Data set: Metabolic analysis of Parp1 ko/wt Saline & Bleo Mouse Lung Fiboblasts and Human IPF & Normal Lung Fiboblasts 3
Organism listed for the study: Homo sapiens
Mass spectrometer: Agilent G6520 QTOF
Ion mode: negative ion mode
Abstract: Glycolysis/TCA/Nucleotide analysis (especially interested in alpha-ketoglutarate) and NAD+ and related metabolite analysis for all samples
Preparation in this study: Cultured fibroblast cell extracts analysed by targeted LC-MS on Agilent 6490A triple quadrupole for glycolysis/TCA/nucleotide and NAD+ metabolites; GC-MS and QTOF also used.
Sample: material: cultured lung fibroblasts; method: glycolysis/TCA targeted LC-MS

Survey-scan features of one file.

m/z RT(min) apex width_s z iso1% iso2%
201.027 23.09 5.2e2 19 - - -
116.965 23.10 9.4e2 47 - - -
543.955 23.10 6.3e2 13 - - -
134.895 23.10 5.6e2 18 - - -
275.012 23.10 5.1e2 9 - - -
332.915 23.13 1.2e3 30 - - -
432.926 23.13 5.6e2 9 - - -
439.871 23.17 6.2e2 25 - - -
981.692 23.17 5.4e2 6 - - -
397.859 23.17 5.0e2 8 - - -
249.038 23.20 9.5e2 16 - - -
338.891 23.20 7.5e2 8 - - -
211.931 23.20 6.9e2 19 - - -
152.934 23.20 5.3e2 10 - - -
338.992 23.22 1.1e3 7 - - -
331.920 23.22 6.8e2 9 - - -
329.922 23.23 7.4e2 61 - - -
398.865 23.23 5.2e2 15 - - -
318.511 23.25 8.7e2 19 - - -
475.840 23.25 4.7e2 23 - - -
335.901 23.27 1.1e3 87 - - -
176.979 23.27 7.3e2 17 - - -
171.138 23.27 4.9e2 15 - - -
1010.025 23.27 4.8e2 38 - - -
379.908 23.28 5.7e2 15 - - -
1008.001 23.30 7.9e2 145 - - -
1177.237 23.30 5.4e2 111 - - -
743.066 23.30 5.0e2 11 - - -
310.896 23.32 7.9e2 5 - - -
193.053 23.32 6.9e2 28 - - -
324.940 23.33 9.7e2 11 - - -
442.010 23.35 8.9e2 9 - - -
115.075 23.35 6.8e2 6 - - -
318.506 23.37 7.9e2 9 - - -
173.074 23.37 5.6e2 17 - - -
214.911 23.38 5.5e2 13 - - -
329.919 23.38 5.5e2 6 - - -
276.931 23.40 1.0e3 41 - - -
156.945 23.42 1.2e3 102 - - -
285.099 23.42 9.4e2 37 - - -
264.953 23.42 8.0e2 20 - - -
331.917 23.45 7.6e2 12 - - -
982.411 23.45 7.5e2 9 - - -
338.892 23.47 7.8e2 8 - - -
173.078 23.47 5.0e2 12 - - -
324.945 23.48 1.1e3 34 - - -
134.893 23.48 7.0e2 8 - - -
534.806 23.48 6.4e2 64 - - -
214.914 23.48 5.9e2 12 - - -
709.940 23.48 5.1e2 64 - - -
395.869 23.50 6.0e2 13 - - -
857.981 23.52 9.9e2 9 - - -
379.908 23.52 4.8e2 7 - - -
171.134 23.53 5.9e2 11 - - -
989.007 23.55 6.6e2 14 - - -
299.004 23.55 6.3e2 28 - - -
909.053 23.57 6.8e2 166 - - -
364.888 23.58 7.7e2 67 - - -
487.290 23.58 6.3e2 55 - - -
143.109 23.58 5.2e2 9 - - -
318.514 23.60 6.3e2 16 - - -
313.907 23.62 1.1e3 62 - - -
211.929 23.62 5.9e2 21 - - -
263.049 23.62 4.9e2 11 - - -
281.245 23.63 4.8e2 9 - - -
311.909 23.65 1.1e3 52 - - -
276.930 23.65 1.1e3 18 - - -
171.137 23.65 6.0e2 37 - - -
196.906 23.65 5.6e2 10 - - -
958.341 23.65 5.1e2 12 - - -
518.847 23.67 6.0e2 49 - - -
456.828 23.67 4.9e2 6 - - -
996.279 23.68 9.8e2 17 - - -
338.897 23.68 7.8e2 9 - - -
261.056 23.68 7.8e2 7 - - -
116.966 23.68 7.5e2 9 - - -
487.283 23.68 6.4e2 8 - - -
398.862 23.68 5.4e2 25 - - -
121.034 23.68 5.4e2 26 - - -
152.937 23.70 6.9e2 29 - - -
982.669 23.71 4.7e2 6 - - -
143.105 23.71 4.7e2 15 - - -
194.904 23.73 9.9e2 12 - - -
380.905 23.73 8.9e2 54 - - -
115.076 23.73 6.6e2 23 - - -
186.975 23.73 4.8e2 6 - - -
1010.025 23.75 4.9e2 47 - - -
260.920 23.76 9.7e2 25 - - -
287.909 23.76 6.9e2 23 - - -
439.874 23.76 5.4e2 27 - - -
311.456 23.78 7.4e2 6 - - -
866.010 23.80 4.9e2 15 - - -
230.915 23.81 6.5e2 24 - - -
397.863 23.81 6.0e2 82 - - -
337.897 23.83 1.0e3 35 - - -
978.975 23.83 9.0e2 44 - - -
728.995 23.83 7.7e2 16 - - -
193.052 23.83 7.6e2 37 - - -
223.019 23.83 6.8e2 5 - - -
176.985 23.83 6.0e2 10 - - -
129.091 23.83 5.6e2 23 - - -
1043.039 23.83 5.0e2 10 - - -
603.959 23.83 4.8e2 18 - - -
284.270 23.83 4.8e2 24 - - -
856.979 23.85 8.7e2 60 - - -
1080.009 23.85 8.2e2 41 - - -
442.010 23.85 4.9e2 6 - - -
261.059 23.86 1.0e3 16 - - -
693.971 23.86 6.1e2 61 - - -
241.217 23.86 4.8e2 11 - - -
272.884 23.88 1.0e3 14 - - -
623.920 23.88 8.0e2 24 - - -
116.968 23.88 7.9e2 15 - - -
121.030 23.88 5.2e2 24 - - -
442.017 23.90 5.0e2 6 - - -
364.890 23.91 6.8e2 17 - - -
115.076 23.91 5.7e2 31 - - -
230.912 23.91 5.3e2 8 - - -
209.933 23.93 1.2e3 93 - - -
439.878 23.93 5.5e2 32 - - -
259.019 23.93 5.1e2 8 - - -
177.041 23.93 4.8e2 9 - - -
329.921 23.95 8.1e2 94 - - -
395.867 23.95 5.2e2 29 - - -
398.858 23.96 5.5e2 12 - - -
352.856 23.96 4.9e2 12 - - -
260.916 23.98 9.9e2 10 - - -
338.988 23.98 9.3e2 21 - - -
256.232 23.98 6.4e2 11 - - -
379.908 23.98 4.9e2 5 - - -
439.871 23.98 4.8e2 8 - - -
755.983 24.00 1.1e3 225 - - -
827.985 24.00 1.1e3 135 - - -
249.040 24.00 8.6e2 11 - - -
152.939 24.00 4.9e2 8 - - -
171.103 24.01 6.8e2 16 - - -
442.012 24.01 5.2e2 27 - - -
474.838 24.05 8.3e2 40 - - -
299.003 24.05 5.8e2 20 - - -
281.249 24.05 5.1e2 8 - - -
709.940 24.05 4.9e2 30 - - -
274.880 24.06 6.2e2 47 - - -
214.913 24.06 5.8e2 12 - - -
287.908 24.08 8.2e2 12 - - -
194.937 24.08 6.3e2 9 - - -
212.933 24.08 6.1e2 11 - - -
198.954 24.08 6.0e2 18 - - -
263.052 24.10 5.9e2 7 - - -
230.918 24.10 5.1e2 6 - - -
310.902 24.11 8.3e2 25 - - -
248.045 24.11 4.8e2 10 - - -
176.979 24.13 6.7e2 36 - - -
1177.234 24.13 5.3e2 42 - - -
284.265 24.13 5.0e2 13 - - -
379.913 24.13 5.0e2 11 - - -
518.847 24.13 4.9e2 32 - - -
765.595 24.15 5.7e2 10 - - -
487.284 24.16 7.2e2 29 - - -
129.092 24.16 5.7e2 15 - - -
248.971 24.18 7.8e2 18 - - -
581.959 24.18 5.8e2 20 - - -
214.917 24.18 5.5e2 25 - - -
272.884 24.20 9.8e2 11 - - -
364.890 24.20 5.9e2 7 - - -
474.842 24.21 7.3e2 6 - - -
989.014 24.21 4.7e2 11 - - -
338.990 24.25 8.2e2 6 - - -
260.918 24.25 7.8e2 12 - - -
372.967 24.25 7.0e2 17 - - -
1080.018 24.25 5.0e2 11 - - -
440.871 24.26 1.1e3 138 - - -
318.887 24.26 6.0e2 23 - - -
766.090 24.26 4.7e2 16 - - -
338.896 24.28 8.8e2 41 - - -
193.055 24.28 8.3e2 6 - - -
978.968 24.28 6.5e2 8 - - -
117.000 24.28 5.3e2 5 - - -
693.971 24.28 5.1e2 17 - - -
249.037 24.29 8.9e2 15 - - -
318.512 24.29 5.0e2 29 - - -
691.967 24.31 1.2e3 9 - - -
186.972 24.31 7.5e2 70 - - -
765.096 24.33 1.2e3 22 2 68 -
260.915 24.33 9.9e2 10 - - -
211.930 24.33 5.5e2 22 - - -
276.933 24.34 8.8e2 5 - - -
287.907 24.34 6.0e2 9 - - -
212.929 24.34 5.0e2 7 - - -
152.935 24.36 7.3e2 38 - - -
173.077 24.38 5.6e2 55 - - -
510.907 24.39 5.6e2 14 - - -
638.033 24.39 5.5e2 23 - - -
157.121 24.41 1.2e3 16 - - -
335.898 24.43 1.1e3 10 - - -
338.988 24.43 6.2e2 7 - - -
171.101 24.43 5.9e2 49 - - -
439.873 24.43 5.6e2 32 - - -
196.904 24.43 5.6e2 22 - - -
311.909 24.44 1.1e3 31 - - -
299.004 24.44 5.9e2 13 - - -
